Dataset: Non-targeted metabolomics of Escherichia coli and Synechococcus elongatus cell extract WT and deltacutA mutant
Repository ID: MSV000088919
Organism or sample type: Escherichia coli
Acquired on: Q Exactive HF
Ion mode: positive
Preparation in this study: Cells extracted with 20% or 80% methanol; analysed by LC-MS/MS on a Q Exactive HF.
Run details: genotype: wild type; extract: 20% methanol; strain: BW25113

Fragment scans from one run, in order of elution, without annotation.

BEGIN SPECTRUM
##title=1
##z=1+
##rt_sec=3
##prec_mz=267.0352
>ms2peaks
59.0319, 2
61.0111, 3
73.0474, 100
75.0266, 3
91.0578, 84
114.0735, 5
210.9907, 2
211.0271, 5
225.0421, 6
227.0221, 9
229.0014, 35
247.0125, 5
248.9873, 3
250.9697, 2
251.0033, 7
252.9829, 24
265.0196, 23
267.0347, 23
END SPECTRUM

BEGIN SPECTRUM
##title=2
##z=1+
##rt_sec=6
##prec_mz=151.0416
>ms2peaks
69.0450, 36
75.0439, 35
77.0234, 37
95.0857, 67
100.9356, 97
109.0645, 45
109.1013, 40
151.0418, 100
END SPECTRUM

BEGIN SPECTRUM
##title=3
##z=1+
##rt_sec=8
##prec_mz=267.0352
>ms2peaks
61.0110, 3
73.0474, 100
75.0266, 3
91.0578, 90
114.0733, 4
192.9830, 2
211.0265, 5
225.0426, 6
227.0221, 11
229.0013, 36
240.9462, 3
247.0127, 5
248.9880, 5
250.9696, 3
251.0043, 9
252.9832, 28
265.0194, 23
267.0348, 22
END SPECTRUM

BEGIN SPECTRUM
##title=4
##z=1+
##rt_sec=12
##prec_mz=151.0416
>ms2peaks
81.0703, 46
95.0860, 63
100.9357, 81
109.1012, 64
123.0799, 44
151.0414, 100
END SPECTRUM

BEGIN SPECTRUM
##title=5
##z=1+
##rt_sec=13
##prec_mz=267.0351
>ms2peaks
61.0109, 2
73.0473, 100
75.0266, 3
91.0577, 90
114.0734, 3
192.9824, 2
211.0269, 6
225.0421, 7
227.0218, 11
229.0013, 38
240.9452, 4
247.0124, 5
248.9877, 5
250.9706, 3
251.0042, 8
252.9828, 27
265.0193, 24
267.0347, 21
END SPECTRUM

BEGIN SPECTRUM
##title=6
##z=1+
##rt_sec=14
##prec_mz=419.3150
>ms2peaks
57.0705, 51
67.0268, 4
71.0861, 100
74.0783, 4
85.1016, 52
101.9928, 5
149.0233, 91
221.9727, 6
221.9928, 7
END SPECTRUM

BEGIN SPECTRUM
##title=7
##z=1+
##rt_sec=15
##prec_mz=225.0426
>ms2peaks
55.0616, 2
209.0301, 2
222.8424, 4
225.0423, 100
END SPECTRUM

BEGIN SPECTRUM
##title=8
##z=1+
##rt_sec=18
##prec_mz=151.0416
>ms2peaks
75.0266, 36
81.0701, 27
91.0578, 34
93.0544, 43
95.0857, 43
100.9357, 47
109.1014, 45
151.0418, 100
END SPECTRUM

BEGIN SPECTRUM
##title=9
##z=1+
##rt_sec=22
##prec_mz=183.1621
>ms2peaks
57.0705, 9
72.9377, 2
74.0969, 100
90.9035, 6
108.9140, 5
113.9640, 2
116.9656, 5
120.9137, 8
126.9244, 4
134.9290, 3
138.9238, 6
144.9613, 1
146.9731, 6
152.9400, 8
155.9748, 3
164.9403, 2
164.9841, 17
170.9766, 2
END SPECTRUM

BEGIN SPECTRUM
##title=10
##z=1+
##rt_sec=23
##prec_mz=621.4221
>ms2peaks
74.0969, 100
78.0088, 5
141.8305, 5
147.1857, 9
183.1619, 56
185.1594, 19
193.8481, 5
303.3156, 9
513.4377, 5
516.4813, 5
END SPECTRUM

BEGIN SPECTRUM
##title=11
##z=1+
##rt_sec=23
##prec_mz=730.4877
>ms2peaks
57.0813, 6
74.0970, 100
131.0328, 5
147.1853, 15
183.1622, 92
185.1591, 12
199.2268, 5
203.2313, 6
224.2524, 7
303.3446, 7
308.7294, 5
578.4493, 6
656.5650, 6
END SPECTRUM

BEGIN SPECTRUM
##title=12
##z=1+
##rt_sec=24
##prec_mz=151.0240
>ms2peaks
68.9055, 26
81.0703, 47
95.0492, 31
95.0856, 40
103.0240, 36
105.0699, 32
109.0652, 29
109.1012, 37
121.0338, 30
123.0806, 46
133.0346, 88
151.0238, 100
END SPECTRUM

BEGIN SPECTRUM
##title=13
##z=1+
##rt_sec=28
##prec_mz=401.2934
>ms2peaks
74.0969, 100
82.1083, 3
147.1852, 6
183.1623, 12
206.8384, 2
218.1876, 11
303.3317, 3
336.0411, 2
END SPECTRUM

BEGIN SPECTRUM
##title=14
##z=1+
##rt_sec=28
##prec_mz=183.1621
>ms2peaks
57.0706, 8
74.0969, 100
90.9036, 8
108.9145, 6
113.9641, 2
116.9662, 6
120.9138, 8
126.9246, 4
134.9296, 4
138.9244, 6
142.9818, 2
146.9737, 5
152.9400, 10
155.9750, 3
159.9454, 2
164.9845, 21
170.9769, 4
177.9572, 2
END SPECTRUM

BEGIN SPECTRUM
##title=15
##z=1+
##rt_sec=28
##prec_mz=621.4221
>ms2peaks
74.0970, 100
147.1855, 10
183.1622, 55
185.1590, 14
303.3390, 7
518.8632, 4
END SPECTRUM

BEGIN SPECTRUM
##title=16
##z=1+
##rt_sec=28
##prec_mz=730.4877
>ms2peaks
74.0969, 100
147.1857, 19
162.9065, 4
183.1621, 80
185.1595, 17
292.2281, 6
303.3315, 13
395.9177, 5
401.2944, 4
403.2960, 5
420.3063, 5
END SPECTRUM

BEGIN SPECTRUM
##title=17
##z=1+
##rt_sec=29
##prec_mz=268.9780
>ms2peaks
73.0473, 2
74.0882, 2
109.8688, 1
147.9133, 2
149.0113, 3
156.1588, 2
177.0066, 3
218.1673, 7
268.9773, 100
END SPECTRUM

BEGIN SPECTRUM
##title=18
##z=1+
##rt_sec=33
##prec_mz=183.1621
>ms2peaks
57.0705, 9
72.9379, 3
74.0970, 100
90.9038, 7
108.9141, 7
113.9639, 3
116.9660, 5
120.9138, 9
126.9245, 5
134.9299, 4
138.9241, 8
142.9815, 2
146.9738, 7
152.9400, 11
164.9399, 2
164.9843, 24
170.9510, 2
170.9772, 4
END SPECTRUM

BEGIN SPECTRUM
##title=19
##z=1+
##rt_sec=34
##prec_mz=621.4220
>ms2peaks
74.0970, 100
147.1856, 10
183.1622, 57
185.1594, 13
303.3380, 7
589.7811, 4
END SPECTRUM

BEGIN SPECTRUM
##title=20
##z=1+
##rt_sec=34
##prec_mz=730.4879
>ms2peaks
74.0969, 100
98.9278, 5
147.1853, 17
183.1621, 85
185.1591, 20
188.7880, 4
193.1551, 6
224.2577, 8
232.1593, 5
365.3001, 6
638.1059, 6
END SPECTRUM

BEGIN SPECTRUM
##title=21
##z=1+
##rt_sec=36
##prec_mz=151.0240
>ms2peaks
69.0044, 26
81.0705, 34
93.0701, 31
95.0862, 53
103.0246, 31
105.0701, 33
109.0651, 29
121.0346, 31
123.0806, 29
123.9222, 27
133.0347, 100
151.0243, 86
END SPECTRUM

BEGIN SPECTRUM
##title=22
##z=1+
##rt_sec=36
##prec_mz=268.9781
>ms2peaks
91.0573, 3
149.0114, 3
177.0065, 3
195.0178, 2
268.9771, 100
END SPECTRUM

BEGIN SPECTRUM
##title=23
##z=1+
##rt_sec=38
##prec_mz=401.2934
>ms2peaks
74.0969, 100
75.0679, 2
147.1860, 3
183.1610, 10
218.1863, 10
246.2511, 2
303.3223, 3
END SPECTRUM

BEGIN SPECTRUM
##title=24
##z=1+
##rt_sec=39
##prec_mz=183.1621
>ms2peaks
57.0705, 8
72.9377, 2
74.0970, 100
80.9456, 2
90.9035, 9
108.9142, 6
113.9640, 3
116.9662, 6
120.9138, 9
126.9243, 5
134.9294, 5
138.9247, 6
142.9815, 3
146.9737, 7
152.9400, 11
164.9401, 2
164.9845, 24
170.9762, 4
END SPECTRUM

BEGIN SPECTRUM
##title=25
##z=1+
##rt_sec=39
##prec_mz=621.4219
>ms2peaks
71.8853, 4
74.0969, 100
119.0362, 4
147.1853, 9
183.1623, 52
185.1601, 16
303.3456, 6
516.0572, 3
END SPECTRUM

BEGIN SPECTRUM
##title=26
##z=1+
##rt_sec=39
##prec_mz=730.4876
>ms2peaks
74.0970, 100
147.1857, 14
149.0905, 5
156.1824, 5
183.1623, 90
185.1595, 17
224.2719, 7
227.9007, 4
275.2253, 4
292.2249, 5
294.2248, 5
327.0124, 5
END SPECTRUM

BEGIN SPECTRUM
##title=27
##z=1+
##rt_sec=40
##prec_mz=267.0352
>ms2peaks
72.0356, 11
73.0473, 91
85.0311, 13
85.9686, 12
91.0576, 100
181.1702, 15
187.9307, 12
198.0791, 11
224.2782, 20
229.0009, 32
240.9464, 22
252.9835, 24
265.0209, 25
267.0320, 22
END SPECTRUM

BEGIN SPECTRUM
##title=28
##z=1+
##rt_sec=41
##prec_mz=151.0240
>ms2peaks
81.0705, 36
95.0859, 26
103.0242, 37
107.0855, 22
123.0799, 27
133.0348, 64
151.0246, 100
END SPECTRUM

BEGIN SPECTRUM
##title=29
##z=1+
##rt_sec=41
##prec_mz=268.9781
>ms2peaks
62.9402, 2
119.9340, 2
140.0741, 2
149.0119, 5
177.0068, 3
224.2577, 2
268.9772, 100
END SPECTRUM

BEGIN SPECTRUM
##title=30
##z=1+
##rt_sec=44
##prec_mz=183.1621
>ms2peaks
57.0705, 10
74.0970, 100
90.9037, 7
108.9141, 8
113.9638, 3
116.9662, 7
120.9139, 10
126.9243, 7
134.9294, 4
138.9242, 7
142.9826, 2
146.9735, 7
152.9399, 12
155.9750, 3
164.9400, 3
164.9844, 24
170.9507, 3
170.9768, 3
END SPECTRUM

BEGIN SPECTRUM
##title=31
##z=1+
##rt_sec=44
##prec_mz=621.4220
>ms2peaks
74.0970, 100
103.9227, 3
147.1853, 7
162.1372, 4
183.1622, 48
184.1667, 3
185.1592, 12
210.8656, 3
END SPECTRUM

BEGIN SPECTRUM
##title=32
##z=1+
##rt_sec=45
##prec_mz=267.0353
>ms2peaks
73.0473, 100
91.0577, 89
216.8739, 68
216.9117, 9
227.0224, 11
229.0019, 36
240.9483, 21
247.0130, 10
250.9687, 9
252.9841, 29
265.0208, 14
267.0329, 15
END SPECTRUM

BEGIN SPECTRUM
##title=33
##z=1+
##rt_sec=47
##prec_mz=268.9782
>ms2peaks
149.0115, 7
177.0064, 6
195.0163, 3
225.0238, 3
268.9777, 100
END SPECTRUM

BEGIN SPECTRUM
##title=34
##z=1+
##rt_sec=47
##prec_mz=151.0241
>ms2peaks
58.9539, 3
68.9826, 4
82.0141, 4
85.0140, 8
86.9931, 4
88.9643, 3
100.0246, 9
103.0243, 29
105.0036, 5
106.9748, 4
110.0087, 2
115.0241, 5
118.0352, 5
121.0347, 16
128.0193, 17
133.0346, 100
146.0298, 5
151.0237, 4
END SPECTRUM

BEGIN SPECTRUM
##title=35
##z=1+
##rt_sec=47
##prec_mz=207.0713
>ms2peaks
85.0136, 6
103.0243, 14
115.0242, 8
121.0348, 6
129.0396, 3
133.0346, 100
141.0397, 3
147.0502, 3
151.0451, 37
156.0505, 5
159.0501, 44
171.0500, 9
174.0608, 2
175.0449, 2
177.0607, 20
189.0604, 10
207.0713, 70
END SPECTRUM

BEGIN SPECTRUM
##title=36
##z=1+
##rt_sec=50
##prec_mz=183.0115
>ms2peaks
113.9637, 6
128.8542, 5
134.9990, 16
147.8303, 5
162.9940, 28
177.9526, 5
183.0112, 100
END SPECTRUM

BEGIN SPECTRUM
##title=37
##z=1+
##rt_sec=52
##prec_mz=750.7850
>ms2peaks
90.9772, 2
106.9509, 18
122.9246, 100
158.9631, 2
174.9375, 10
190.9118, 17
206.8863, 3
226.9514, 2
242.9252, 23
242.9522, 1
258.8675, 1
258.8991, 39
274.8727, 8
326.8887, 1
394.8775, 2
END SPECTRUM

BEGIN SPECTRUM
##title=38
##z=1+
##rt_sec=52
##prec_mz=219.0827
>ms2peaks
62.9823, 15
82.9455, 4
86.0969, 3
86.9932, 10
88.9294, 1
90.9770, 2
149.9190, 2
159.0504, 76
177.0609, 50
202.0558, 4
219.0827, 100
END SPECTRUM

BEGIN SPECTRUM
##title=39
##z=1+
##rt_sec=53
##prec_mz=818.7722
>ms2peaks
90.9771, 2
106.9508, 19
122.9246, 100
124.9227, 2
158.9637, 3
174.9376, 10
190.9120, 17
206.8848, 2
219.1761, 3
226.9502, 3
242.9251, 30
258.8677, 2
258.8990, 38
274.8729, 10
310.9118, 1
326.8858, 3
378.8985, 2
394.8714, 3
END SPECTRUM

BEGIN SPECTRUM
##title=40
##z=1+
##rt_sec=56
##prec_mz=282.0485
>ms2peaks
73.0472, 8
75.9393, 4
91.0577, 9
150.0777, 10
154.1729, 5
164.9297, 38
186.9251, 5
190.9496, 6
200.0199, 5
214.0062, 100
218.2290, 5
266.0185, 6
267.9996, 23
282.0516, 12
END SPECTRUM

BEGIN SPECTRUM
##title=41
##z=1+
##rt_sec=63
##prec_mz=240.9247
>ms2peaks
87.2275, 5
89.7608, 4
124.9372, 14
142.9480, 100
152.7330, 5
168.6863, 5
222.1104, 13
END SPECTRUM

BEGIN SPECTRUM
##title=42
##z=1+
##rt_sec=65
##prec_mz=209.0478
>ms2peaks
172.9340, 52
207.0314, 64
209.0495, 100
END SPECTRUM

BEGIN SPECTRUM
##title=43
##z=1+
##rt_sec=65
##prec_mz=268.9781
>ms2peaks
61.0440, 3
224.2800, 4
238.0404, 3
250.8792, 4
268.9774, 100
END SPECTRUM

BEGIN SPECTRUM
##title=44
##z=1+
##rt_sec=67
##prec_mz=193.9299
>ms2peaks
58.0657, 12
75.9256, 5
135.0441, 23
170.9137, 38
182.1671, 4
188.9243, 100
193.9302, 51
END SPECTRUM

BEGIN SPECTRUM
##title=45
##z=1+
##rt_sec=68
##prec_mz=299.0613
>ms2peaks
63.0453, 3
109.0285, 5
164.9298, 13
218.0213, 18
270.9915, 4
281.0526, 8
282.9968, 7
283.0297, 24
285.0278, 16
299.0628, 100
END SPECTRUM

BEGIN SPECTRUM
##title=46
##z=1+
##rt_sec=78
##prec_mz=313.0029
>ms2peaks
75.0008, 5
91.9387, 4
111.9241, 5
130.9818, 23
166.9815, 11
184.9923, 100
212.9877, 23
217.1120, 4
293.0115, 5
303.3317, 8
END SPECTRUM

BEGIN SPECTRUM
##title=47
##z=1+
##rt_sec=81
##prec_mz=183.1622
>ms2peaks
57.0342, 4
57.0706, 8
74.0970, 100
98.9845, 6
105.0339, 4
108.9143, 6
116.9661, 7
120.9142, 8
126.9241, 4
137.0790, 6
138.9244, 3
144.9973, 6
148.0802, 3
152.9399, 6
155.9739, 3
159.9444, 3
164.9846, 15
166.0585, 4
END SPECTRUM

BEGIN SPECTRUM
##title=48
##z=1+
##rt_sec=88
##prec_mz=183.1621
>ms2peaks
57.0705, 6
74.0969, 100
80.9451, 2
90.9035, 5
108.9141, 6
113.9634, 2
116.9663, 8
120.9137, 4
134.9294, 3
137.0783, 3
138.9241, 3
146.9735, 4
152.9404, 8
155.9744, 4
164.9844, 13
165.1385, 2
170.9771, 5
END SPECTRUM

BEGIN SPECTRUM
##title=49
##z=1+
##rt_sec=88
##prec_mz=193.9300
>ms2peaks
58.0658, 17
135.0441, 51
140.9870, 6
141.9704, 5
165.0642, 11
165.9875, 11
170.9140, 46
170.9732, 8
188.9245, 100
193.9296, 52
END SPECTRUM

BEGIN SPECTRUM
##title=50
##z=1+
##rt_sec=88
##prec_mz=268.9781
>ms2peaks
73.0469, 2
126.0342, 2
149.0123, 2
170.1318, 2
219.1032, 2
219.1258, 8
268.9771, 100
END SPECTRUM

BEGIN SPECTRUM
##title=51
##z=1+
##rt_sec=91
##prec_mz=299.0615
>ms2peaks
62.0629, 4
91.0578, 5
98.9846, 5
161.9778, 4
212.8516, 5
218.0083, 14
218.0345, 9
235.1157, 5
263.1104, 5
265.0196, 5
281.0515, 12
283.0290, 21
285.0267, 8
299.0613, 100
END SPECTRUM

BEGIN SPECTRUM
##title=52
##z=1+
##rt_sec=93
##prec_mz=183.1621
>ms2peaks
57.0706, 8
74.0969, 100
90.9038, 4
108.9142, 3
116.9663, 6
120.9139, 6
126.9239, 3
134.9301, 3
138.9243, 5
140.9822, 3
142.9825, 3
146.9739, 4
152.9400, 6
155.9745, 4
164.9845, 16
165.1395, 3
170.9767, 3
177.9573, 2
END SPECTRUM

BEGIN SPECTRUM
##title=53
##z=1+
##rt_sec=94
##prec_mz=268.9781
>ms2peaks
54.8062, 2
56.5676, 2
83.0769, 2
91.3108, 2
101.4927, 2
182.5342, 2
217.8523, 2
249.4551, 2
268.9774, 100
END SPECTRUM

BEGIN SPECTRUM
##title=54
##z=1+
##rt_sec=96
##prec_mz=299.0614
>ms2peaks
73.0474, 5
100.9255, 4
158.0642, 4
165.2036, 5
218.0117, 15
235.1169, 5
266.9979, 6
277.0847, 4
281.0507, 8
283.0287, 22
285.0262, 7
299.0611, 100
END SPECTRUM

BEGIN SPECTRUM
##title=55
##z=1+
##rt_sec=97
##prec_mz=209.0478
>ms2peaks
70.0657, 100
84.0448, 39
118.0174, 9
119.8828, 7
123.0233, 39
133.0068, 8
135.0232, 73
153.0336, 26
161.0376, 10
173.0383, 26
181.0971, 47
185.9274, 8
196.9756, 7
203.9380, 34
END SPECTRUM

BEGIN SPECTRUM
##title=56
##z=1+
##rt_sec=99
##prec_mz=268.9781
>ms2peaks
51.8996, 3
91.0575, 3
133.1431, 2
268.9775, 100
END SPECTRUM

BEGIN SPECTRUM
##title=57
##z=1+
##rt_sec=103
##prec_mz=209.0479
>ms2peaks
70.0657, 100
77.0670, 3
84.0448, 33
98.8543, 3
123.0233, 16
129.8461, 3
135.0230, 35
153.0339, 15
161.0390, 6
166.7916, 3
173.0388, 9
181.0974, 44
185.9285, 4
203.9376, 12
END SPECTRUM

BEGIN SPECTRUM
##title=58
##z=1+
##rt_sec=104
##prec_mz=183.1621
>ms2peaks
57.0705, 10
74.0969, 100
80.9453, 4
90.9037, 4
108.9138, 4
116.9662, 8
117.9665, 3
120.9143, 7
126.9242, 5
134.9297, 3
138.9241, 3
142.9816, 3
146.9741, 5
152.9403, 7
155.9744, 3
164.9845, 16
165.1391, 3
170.9768, 7
END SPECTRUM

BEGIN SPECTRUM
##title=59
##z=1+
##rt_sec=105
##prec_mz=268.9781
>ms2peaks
57.5924, 2
144.1516, 2
224.0183, 4
268.9771, 100
END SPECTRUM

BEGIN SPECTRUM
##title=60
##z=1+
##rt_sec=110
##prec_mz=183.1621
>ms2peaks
57.0705, 11
72.0810, 2
74.0969, 100
80.9455, 3
90.9039, 5
108.9142, 2
114.8703, 2
116.9661, 5
120.9141, 5
126.9248, 3
134.9294, 2
138.9241, 3
146.9741, 3
152.9399, 5
155.9745, 4
164.9846, 11
170.9769, 4
177.9543, 2
END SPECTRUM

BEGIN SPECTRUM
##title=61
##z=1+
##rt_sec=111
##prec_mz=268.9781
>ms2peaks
65.2190, 2
96.5411, 2
109.4938, 2
109.6071, 2
149.0119, 3
253.3968, 2
268.9773, 100
END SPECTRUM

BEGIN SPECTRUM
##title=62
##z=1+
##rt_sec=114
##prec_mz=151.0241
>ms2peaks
67.0673, 17
81.0702, 21
88.9194, 17
95.0866, 23
98.9846, 65
103.0244, 22
122.9840, 36
133.0345, 82
137.8405, 19
142.9159, 18
151.0238, 100
END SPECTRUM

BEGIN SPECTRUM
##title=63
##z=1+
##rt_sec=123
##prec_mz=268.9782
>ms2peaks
91.0576, 4
154.1543, 2
156.9972, 5
168.9964, 4
177.0062, 6
180.0024, 3
222.8649, 6
222.8876, 3
242.1428, 2
268.9772, 100
END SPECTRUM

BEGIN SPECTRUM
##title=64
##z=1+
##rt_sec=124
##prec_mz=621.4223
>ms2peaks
54.0796, 4
74.0970, 100
147.1850, 12
175.9164, 4
183.1620, 51
184.1880, 4
185.1588, 8
221.0572, 8
221.0801, 10
244.2144, 5
377.7459, 5
498.4094, 4
END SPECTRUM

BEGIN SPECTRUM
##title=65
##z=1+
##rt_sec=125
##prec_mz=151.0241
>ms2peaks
95.0864, 25
98.9844, 57
103.0248, 28
109.0656, 28
113.1336, 21
122.9846, 28
133.0342, 100
144.1474, 25
148.8741, 20
151.0244, 85
END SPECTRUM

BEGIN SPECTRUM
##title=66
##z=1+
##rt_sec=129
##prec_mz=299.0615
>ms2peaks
61.0662, 4
73.0470, 4
281.0503, 5
283.0299, 15
285.0272, 5
299.0615, 100
END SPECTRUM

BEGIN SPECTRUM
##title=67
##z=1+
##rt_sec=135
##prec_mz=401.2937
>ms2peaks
74.0970, 100
147.1857, 5
183.1626, 13
189.9914, 3
191.0205, 4
216.7607, 6
216.7861, 17
282.0521, 3
303.3326, 4
388.3521, 4
END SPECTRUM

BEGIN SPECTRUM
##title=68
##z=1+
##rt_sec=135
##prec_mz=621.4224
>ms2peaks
74.0969, 100
120.1110, 7
147.1854, 15
182.1146, 5
183.1621, 49
185.1590, 17
527.7562, 6
END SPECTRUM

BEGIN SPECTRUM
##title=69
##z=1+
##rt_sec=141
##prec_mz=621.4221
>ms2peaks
74.0969, 100
147.1858, 8
183.1621, 65
185.1598, 15
206.7743, 5
218.2144, 25
313.9196, 5
314.2584, 5
END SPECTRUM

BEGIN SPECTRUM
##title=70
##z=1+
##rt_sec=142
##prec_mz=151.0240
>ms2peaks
98.9843, 50
103.0245, 23
109.9032, 24
123.0809, 30
133.0346, 62
151.0238, 100
END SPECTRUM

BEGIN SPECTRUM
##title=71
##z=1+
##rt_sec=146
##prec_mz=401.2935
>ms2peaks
64.0333, 2
74.0970, 100
122.0047, 3
156.9183, 3
183.1620, 12
216.7613, 11
216.7876, 8
303.3206, 5
END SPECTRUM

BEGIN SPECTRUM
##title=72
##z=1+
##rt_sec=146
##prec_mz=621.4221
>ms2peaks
74.0970, 100
147.1852, 13
183.1619, 52
185.1591, 11
224.2826, 6
405.4228, 7
END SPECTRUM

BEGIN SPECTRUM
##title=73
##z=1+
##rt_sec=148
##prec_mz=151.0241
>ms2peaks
57.0040, 21
65.8914, 21
98.9840, 40
122.9839, 33
123.0809, 32
133.0345, 94
151.0241, 100
END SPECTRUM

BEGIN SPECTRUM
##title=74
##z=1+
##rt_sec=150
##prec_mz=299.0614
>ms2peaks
52.0212, 3
54.0049, 3
73.0473, 4
117.0467, 4
283.0286, 22
285.0263, 5
289.9430, 3
299.0613, 100
END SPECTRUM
